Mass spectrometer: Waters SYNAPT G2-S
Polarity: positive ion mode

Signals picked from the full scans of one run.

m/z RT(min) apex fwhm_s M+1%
564.357 23.21 4.2e2 94 -
307.201 23.21 4.0e2 32 -
351.139 23.21 3.7e2 45 -
181.159 23.21 3.6e2 24 -
109.102 23.21 3.5e2 57 -
837.241 23.27 8.3e2 40 -
608.385 23.27 5.4e2 45 -
845.691 23.27 4.4e2 102 -
319.114 23.27 3.7e2 89 -
722.512 23.35 1.8e3 20 -
407.336 23.35 5.0e2 32 -
821.738 23.35 4.4e2 37 -
328.207 23.35 4.4e2 57 -
517.348 23.35 4.2e2 92 -
816.642 23.35 4.0e2 45 -
309.217 23.41 9.8e2 49 -
611.356 23.41 4.8e2 53 -
600.463 23.41 4.1e2 37 -
224.060 23.41 3.9e2 33 -
376.357 23.41 3.8e2 45 -
238.180 23.41 3.7e2 62 -
165.139 23.41 3.2e2 57 -
835.755 23.41 2.7e2 37 -
432.281 23.47 5.1e2 64 -
820.732 23.47 4.5e2 105 -
761.384 23.47 4.3e2 33 -
605.402 23.47 4.2e2 28 -
296.293 23.47 3.9e2 105 -
237.079 23.47 3.8e2 52 -
102.092 23.55 4.9e2 157 -
561.379 23.55 4.5e2 41 -
381.251 23.55 4.4e2 57 -
405.222 23.55 3.6e2 25 -
252.204 23.55 3.0e2 24 -
236.201 23.55 2.5e2 32 -
149.083 23.61 5.0e2 65 -
823.751 23.61 4.9e2 235 -
523.300 23.61 4.3e2 85 -
409.267 23.61 4.2e2 33 -
219.188 23.69 8.0e2 37 -
319.282 23.69 3.4e2 37 -
369.427 23.69 3.4e2 28 -
423.240 23.69 3.1e2 41 -
585.280 23.75 5.8e2 40 -
309.221 23.75 5.0e2 17 -
292.190 23.75 4.3e2 57 -
215.126 23.75 4.1e2 77 -
389.395 23.75 3.6e2 65 -
101.061 23.75 3.6e2 53 -
401.269 23.82 5.4e2 32 -
764.217 23.82 5.2e2 20 -
629.312 23.82 5.1e2 94 -
685.433 23.82 4.4e2 33 -
552.635 23.82 3.8e2 17 -
227.201 23.82 2.6e2 28 -
726.232 23.88 9.0e2 28 -
796.731 23.88 7.4e2 139 -
299.159 23.88 4.4e2 37 -
357.012 23.88 3.7e2 69 -
332.212 23.88 3.6e2 41 -
198.991 23.88 3.1e2 24 -
694.179 23.88 3.0e2 40 -
443.217 23.88 2.9e2 32 -
693.459 23.88 2.8e2 37 -
822.752 23.94 4.9e2 69 -
322.135 23.94 4.4e2 85 -
503.328 23.94 4.3e2 37 -
379.136 23.94 4.1e2 57 -
485.298 23.94 3.1e2 41 -
395.166 24.02 6.3e2 192 -
709.445 24.02 4.0e2 35 -
788.603 24.02 3.2e2 65 -
261.108 24.02 2.8e2 25 -
309.217 24.08 6.8e2 53 -
259.281 24.08 5.2e2 77 -
357.239 24.08 4.3e2 162 -
459.274 24.08 3.1e2 33 -
223.064 24.08 2.6e2 25 -
233.162 24.16 4.6e2 32 -
311.270 24.16 4.3e2 28 -
407.334 24.16 4.0e2 65 -
454.211 24.16 3.7e2 62 -
170.117 24.16 3.5e2 94 -
170.129 24.22 5.4e2 85 -
121.041 24.22 3.9e2 45 -
343.294 24.22 3.8e2 73 -
768.704 24.22 3.8e2 37 -
547.361 24.22 3.6e2 33 -
212.165 24.22 3.6e2 33 -
710.214 24.30 3.7e2 45 -
460.477 24.30 2.9e2 28 -
199.178 24.30 2.9e2 32 -
294.204 24.36 5.4e2 40 -
198.990 24.36 4.3e2 17 -
393.206 24.36 4.2e2 28 -
551.503 24.36 4.1e2 33 -
296.295 24.42 5.0e2 42 -
345.166 24.42 4.3e2 42 -
786.608 24.42 4.2e2 33 -
320.294 24.42 3.6e2 65 -
307.203 24.42 3.4e2 25 -
349.328 24.42 2.7e2 25 -
564.359 24.50 5.2e2 40 -
238.180 24.50 3.8e2 45 -
539.159 24.50 3.6e2 78 -
162.091 24.50 3.5e2 45 -
193.168 24.50 3.4e2 28 -
849.756 24.55 4.1e2 42 -
319.115 24.55 3.0e2 49 -
497.234 24.63 1.2e3 101 -
710.192 24.63 4.5e2 21 -
